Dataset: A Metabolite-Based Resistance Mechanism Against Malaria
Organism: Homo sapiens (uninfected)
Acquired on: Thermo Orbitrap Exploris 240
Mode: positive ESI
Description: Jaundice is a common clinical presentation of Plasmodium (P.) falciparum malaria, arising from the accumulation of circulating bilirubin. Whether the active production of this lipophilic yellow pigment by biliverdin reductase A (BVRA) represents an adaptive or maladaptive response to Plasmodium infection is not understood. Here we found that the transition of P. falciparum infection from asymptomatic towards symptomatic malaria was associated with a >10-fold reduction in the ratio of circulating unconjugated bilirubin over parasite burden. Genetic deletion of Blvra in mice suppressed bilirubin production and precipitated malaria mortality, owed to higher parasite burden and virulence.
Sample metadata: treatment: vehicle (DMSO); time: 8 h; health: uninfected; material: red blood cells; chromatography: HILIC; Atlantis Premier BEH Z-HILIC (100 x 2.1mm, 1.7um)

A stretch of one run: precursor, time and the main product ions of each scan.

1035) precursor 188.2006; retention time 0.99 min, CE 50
45.690:767; 50.636:757; 58.065:1000; 77.791:836; 85.728:744; 133.469:923

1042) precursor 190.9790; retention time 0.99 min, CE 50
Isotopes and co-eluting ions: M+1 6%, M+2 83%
77.459:289; 90.862:300; 105.963:1000; 133.421:287

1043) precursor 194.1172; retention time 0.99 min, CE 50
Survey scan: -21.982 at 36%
58.065:316; 107.049:255; 135.044:1000; 153.921:59; 194.118:625

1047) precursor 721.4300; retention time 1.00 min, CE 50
430.857:1000; 457.121:841

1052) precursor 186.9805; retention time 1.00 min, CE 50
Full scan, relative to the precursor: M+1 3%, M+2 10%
50.446:417; 52.825:395; 68.863:376; 113.756:462; 118.968:957; 119.975:1000

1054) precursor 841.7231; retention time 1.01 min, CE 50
467.186:400; 494.269:471; 553.308:748; 624.115:393; 654.361:1000; 655.359:483; 656.362:512; 767.441:459; 768.448:564

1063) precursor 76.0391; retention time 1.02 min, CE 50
49.725:275; 76.039:1000

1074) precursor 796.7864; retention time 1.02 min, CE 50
654.341:1000

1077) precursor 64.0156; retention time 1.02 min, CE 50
41.921:1000; 47.181:910

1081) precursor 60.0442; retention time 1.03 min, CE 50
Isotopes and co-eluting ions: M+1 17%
42.034:21; 43.018:365; 60.044:1000

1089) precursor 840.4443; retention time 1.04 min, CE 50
90.940:375; 110.071:1000; 491.749:495; 539.889:405; 615.725:488

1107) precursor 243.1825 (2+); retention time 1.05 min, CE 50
64.036:632; 95.438:689; 102.091:1000; 115.640:874; 125.463:718; 184.932:605; 201.732:616; 205.385:639; 231.134:663; 343.424:621

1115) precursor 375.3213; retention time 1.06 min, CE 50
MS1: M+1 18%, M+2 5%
73.720:686; 74.095:657; 74.899:1000; 195.127:670; 249.381:635

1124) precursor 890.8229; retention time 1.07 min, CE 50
109.765:922; 114.258:894; 206.197:1000; 296.595:966

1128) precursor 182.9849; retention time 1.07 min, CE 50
49.582:611; 115.588:683; 151.059:1000; 166.132:603

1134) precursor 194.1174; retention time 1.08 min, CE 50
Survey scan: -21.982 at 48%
58.065:354; 107.049:280; 135.044:1000; 194.117:694

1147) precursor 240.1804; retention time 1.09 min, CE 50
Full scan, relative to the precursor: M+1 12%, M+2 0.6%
124.058:1000

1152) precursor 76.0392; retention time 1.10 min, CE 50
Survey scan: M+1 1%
52.412:448; 76.039:1000

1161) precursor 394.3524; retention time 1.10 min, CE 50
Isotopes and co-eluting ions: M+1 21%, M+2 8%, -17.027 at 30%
51.315:885; 56.106:925; 63.717:1000; 71.075:769; 77.469:888; 148.679:777; 212.129:984; 394.348:884

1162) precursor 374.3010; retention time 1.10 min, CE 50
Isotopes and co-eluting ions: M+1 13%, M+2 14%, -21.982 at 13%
127.220:953; 190.169:901; 190.191:1000

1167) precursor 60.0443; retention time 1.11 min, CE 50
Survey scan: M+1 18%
42.034:16; 43.018:374; 60.044:1000

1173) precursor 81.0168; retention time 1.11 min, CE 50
63.006:102; 65.994:189; 81.017:1000

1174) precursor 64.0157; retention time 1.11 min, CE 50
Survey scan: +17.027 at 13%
55.931:776; 57.170:1000

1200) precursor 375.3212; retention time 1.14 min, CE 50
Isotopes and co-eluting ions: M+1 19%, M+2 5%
53.606:747; 58.599:732; 72.027:774; 94.613:978; 94.684:1000; 120.759:742; 295.326:747

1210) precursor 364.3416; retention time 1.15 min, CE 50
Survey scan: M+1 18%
117.074:828; 130.432:798; 136.624:1000; 137.565:917; 138.259:771; 337.178:860

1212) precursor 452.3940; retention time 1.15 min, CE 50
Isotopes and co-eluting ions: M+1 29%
53.213:944; 89.060:1000; 94.596:948; 97.878:804; 101.393:792; 340.615:980

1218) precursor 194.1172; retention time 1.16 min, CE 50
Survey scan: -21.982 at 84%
58.065:290; 58.913:147; 107.050:192; 135.044:1000; 194.118:561

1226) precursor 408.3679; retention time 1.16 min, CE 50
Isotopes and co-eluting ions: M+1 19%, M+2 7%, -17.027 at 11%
54.940:927; 65.262:986; 66.560:921; 67.700:880; 84.781:1000; 133.001:967; 388.649:996

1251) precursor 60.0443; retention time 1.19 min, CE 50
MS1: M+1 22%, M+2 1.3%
42.034:13; 43.018:382; 60.044:1000

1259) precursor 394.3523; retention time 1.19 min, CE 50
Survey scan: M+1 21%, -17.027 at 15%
53.165:879; 72.712:812; 77.132:1000; 146.080:817; 208.223:882; 213.652:888; 216.297:883
